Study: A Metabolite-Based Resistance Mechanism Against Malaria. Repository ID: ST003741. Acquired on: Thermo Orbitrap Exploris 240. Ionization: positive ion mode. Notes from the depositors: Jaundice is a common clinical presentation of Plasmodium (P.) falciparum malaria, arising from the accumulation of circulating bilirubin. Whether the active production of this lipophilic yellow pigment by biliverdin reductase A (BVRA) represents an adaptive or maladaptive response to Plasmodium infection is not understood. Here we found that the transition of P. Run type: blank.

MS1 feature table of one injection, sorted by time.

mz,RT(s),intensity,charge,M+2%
183.0777,598,1.1e4,-,-
480.3338,598,9.7e3,-,-
101.0707,599,1.4e4,-,-
144.1016,599,1.1e4,-,-
130.0496,600,1.1e4,-,-
147.0761,601,3.7e4,-,-
156.1128,601,1.1e4,-,-
377.3257,601,9.6e3,-,-
177.1383,602,1.8e4,-,-
368.8644,602,1.3e4,-,-
304.8954,602,1.1e4,-,-
378.3571,603,2.1e4,-,-
241.1835,603,1.6e4,-,-
130.1053,603,1.5e4,-,-
252.1437,603,2.9e4,-,-
400.3050,603,1.6e4,-,-
369.8623,603,1.5e4,-,-
301.8749,603,1.4e4,-,-
101.1152,603,1.2e4,-,-
126.9893,603,1.1e4,-,-
337.3136,603,1.1e4,-,-
325.8808,603,1.0e4,-,-
377.2283,604,1.5e4,-,-
497.4233,604,1.1e4,-,-
359.8335,604,9.7e3,-,-
137.1071,605,1.1e4,-,-
288.9216,606,1.9e4,-,-
305.9118,606,1.3e4,-,-
571.4595,606,1.2e4,-,-
362.8696,606,1.1e4,-,-
94.0618,606,1.0e4,-,-
220.9341,607,3.7e4,-,-
290.1957,608,1.1e4,-,-
97.0394,608,1.1e4,-,-
157.1696,608,1.1e4,-,-
608.3839,608,1.1e4,-,-
685.2018,609,1.4e4,-,-
149.9525,610,1.6e4,-,-
513.4179,610,1.1e4,-,-
268.1749,610,1.1e4,-,-
330.2269,610,1.1e4,-,-
152.9468,611,2.9e4,-,-
193.9733,611,2.9e4,-,-
155.1063,611,1.2e4,-,-
244.1539,612,1.5e4,-,-
183.9445,612,1.2e4,-,-
282.1905,612,9.6e3,-,-
255.9437,613,1.2e4,-,-
116.1067,614,8.0e4,-,-
285.2096,614,1.2e4,-,-
184.1440,614,1.0e4,-,-
332.8727,614,9.9e3,-,-
183.0197,615,1.3e4,-,-
288.1800,615,1.1e4,-,-
480.3339,615,1.0e4,-,-
146.1649,615,1.2e4,-,-
99.0550,616,2.7e4,-,-
234.9615,616,2.4e4,-,-
139.0863,616,1.1e4,-,-
215.9909,616,1.1e4,-,-
63.0480,617,1.4e4,-,-
212.2117,618,1.6e4,-,-
233.9636,618,1.2e4,-,-
198.1597,620,1.4e4,-,-
276.1952,620,1.1e4,-,-
402.2326,621,1.0e4,-,-
448.3624,622,1.5e4,-,-
192.1590,622,1.0e4,-,-
332.2061,623,1.2e4,-,-
199.9877,623,1.1e4,-,-
288.1800,625,1.1e4,-,-
202.9983,626,1.4e4,-,-
285.2096,626,1.2e4,-,-
331.1176,626,1.2e4,-,-
367.2680,626,1.1e4,-,-
168.1573,626,1.1e4,-,-
352.3050,626,9.8e3,-,-
325.2480,626,9.7e3,-,-
255.1005,627,8.0e4,-,-
244.1903,627,1.6e4,-,-
102.0911,627,1.6e4,-,-
304.1748,627,1.1e4,-,-
186.1121,627,9.7e3,-,-
74.0989,628,1.5e4,-,-
237.1693,628,1.4e4,-,-
296.2578,628,1.0e4,-,-
153.1383,628,9.8e3,-,-
101.1152,628,1.1e4,-,-
663.4521,629,1.5e4,-,-
198.1484,629,1.2e4,-,-
195.1543,630,1.6e4,-,-
177.1130,630,1.3e4,-,-
324.2374,630,1.3e4,-,-
396.3312,630,1.2e4,-,-
337.3136,630,1.0e4,-,-
201.1093,630,1.0e4,-,-
144.0652,631,1.4e4,-,-
286.2371,632,1.2e4,-,-
330.2632,632,1.0e4,-,-
388.8328,632,9.6e3,-,-
